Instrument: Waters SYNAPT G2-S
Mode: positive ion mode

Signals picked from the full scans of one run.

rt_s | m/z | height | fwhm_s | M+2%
72 | 417.133 | 2.0e3 | 16 | -
72 | 172.040 | 1.9e3 | 7 | -
72 | 303.133 | 1.9e3 | 19 | -
72 | 387.161 | 1.7e3 | 13 | -
72 | 324.121 | 1.3e3 | 15 | -
72 | 237.134 | 1.2e3 | 6 | -
72 | 228.123 | 1.1e3 | 18 | -
72 | 308.125 | 1.0e3 | 15 | -
72 | 315.104 | 1.0e3 | 15 | -
72 | 411.199 | 9.6e2 | 14 | -
72 | 258.111 | 9.2e2 | 14 | -
72 | 369.187 | 8.4e2 | 18 | -
72 | 345.131 | 8.2e2 | 13 | -
72 | 265.123 | 7.3e2 | 21 | -
72 | 365.109 | 7.1e2 | 12 | -
72 | 435.140 | 6.9e2 | 16 | -
72 | 286.089 | 6.8e2 | 7 | -
72 | 440.133 | 6.5e2 | 8 | -
72 | 325.142 | 6.3e2 | 26 | -
72 | 289.033 | 6.3e2 | 11 | -
72 | 266.018 | 6.2e2 | 12 | -
72 | 644.175 | 5.5e2 | 9 | -
72 | 165.102 | 4.9e2 | 20 | -
72 | 312.125 | 4.6e2 | 7 | -
72 | 471.196 | 4.3e2 | 4 | -
73 | 401.155 | 2.1e3 | 16 | -
73 | 251.150 | 1.7e3 | 8 | -
73 | 272.091 | 1.7e3 | 16 | -
73 | 358.148 | 1.1e3 | 12 | -
73 | 451.118 | 8.9e2 | 11 | -
73 | 427.171 | 8.9e2 | 10 | -
73 | 212.059 | 8.8e2 | 18 | -
73 | 457.124 | 8.1e2 | 9 | -
73 | 403.172 | 6.6e2 | 9 | -
73 | 100.035 | 6.5e2 | 9 | -
73 | 124.036 | 5.5e2 | 8 | -
73 | 198.074 | 5.4e2 | 8 | -
73 | 225.087 | 4.8e2 | 17 | -
73 | 202.051 | 4.7e2 | 13 | -
73 | 381.116 | 4.4e2 | 16 | -
74 | 120.056 | 1.9e3 | 11 | -
74 | 240.121 | 1.6e3 | 17 | -
74 | 456.124 | 1.4e3 | 11 | -
74 | 143.041 | 1.4e3 | 11 | -
74 | 251.090 | 1.4e3 | 14 | -
74 | 242.102 | 1.2e3 | 16 | -
74 | 248.113 | 1.1e3 | 24 | -
74 | 385.164 | 1.0e3 | 15 | -
74 | 252.085 | 9.4e2 | 20 | -
74 | 285.134 | 9.1e2 | 6 | -
74 | 126.066 | 8.9e2 | 18 | -
74 | 212.091 | 8.9e2 | 15 | -
74 | 471.081 | 8.7e2 | 15 | -
74 | 289.083 | 8.2e2 | 7 | -
74 | 331.125 | 8.2e2 | 10 | -
74 | 193.072 | 8.1e2 | 16 | -
74 | 205.099 | 7.7e2 | 25 | -
74 | 290.135 | 7.4e2 | 12 | -
74 | 350.086 | 7.2e2 | 11 | -
74 | 220.097 | 6.0e2 | 9 | -
74 | 375.128 | 5.4e2 | 8 | -
74 | 341.063 | 5.3e2 | 10 | -
74 | 266.102 | 4.4e2 | 8 | -
75 | 371.073 | 1.2e3 | 10 | -
75 | 349.136 | 1.0e3 | 11 | -
75 | 283.124 | 6.0e2 | 13 | -
75 | 178.097 | 5.5e2 | 14 | -
75 | 412.202 | 4.4e2 | 7 | -
76 | 316.146 | 1.3e3 | 15 | -
76 | 226.069 | 1.2e3 | 15 | -
76 | 449.101 | 1.1e3 | 15 | -
76 | 374.121 | 1.1e3 | 11 | -
76 | 472.099 | 8.5e2 | 10 | -
76 | 214.107 | 8.1e2 | 26 | -
76 | 251.064 | 7.8e2 | 14 | -
76 | 434.127 | 7.7e2 | 11 | -
76 | 244.080 | 7.1e2 | 18 | -
76 | 230.102 | 6.0e2 | 13 | -
76 | 330.160 | 5.4e2 | 9 | -
76 | 291.100 | 5.2e2 | 10 | -
76 | 396.069 | 4.8e2 | 9 | -
76 | 628.198 | 4.7e2 | 10 | -
76 | 439.104 | 4.6e2 | 6 | -
76 | 277.116 | 4.3e2 | 17 | -
76 | 407.168 | 4.2e2 | 12 | -
77 | 267.077 | 1.8e3 | 11 | -
77 | 304.060 | 1.6e3 | 14 | -
77 | 348.115 | 1.4e3 | 11 | -
77 | 283.051 | 8.1e2 | 11 | -
77 | 373.182 | 7.0e2 | 21 | -
77 | 279.158 | 6.0e2 | 27 | -
77 | 255.134 | 6.0e2 | 35 | -
77 | 339.083 | 5.6e2 | 9 | -
77 | 380.095 | 5.5e2 | 16 | -
77 | 229.066 | 5.4e2 | 17 | -
77 | 265.105 | 5.1e2 | 14 | -
77 | 331.132 | 4.9e2 | 9 | -
77 | 385.145 | 4.8e2 | 11 | -
77 | 268.116 | 4.8e2 | 11 | -
77 | 285.074 | 4.7e2 | 11 | -
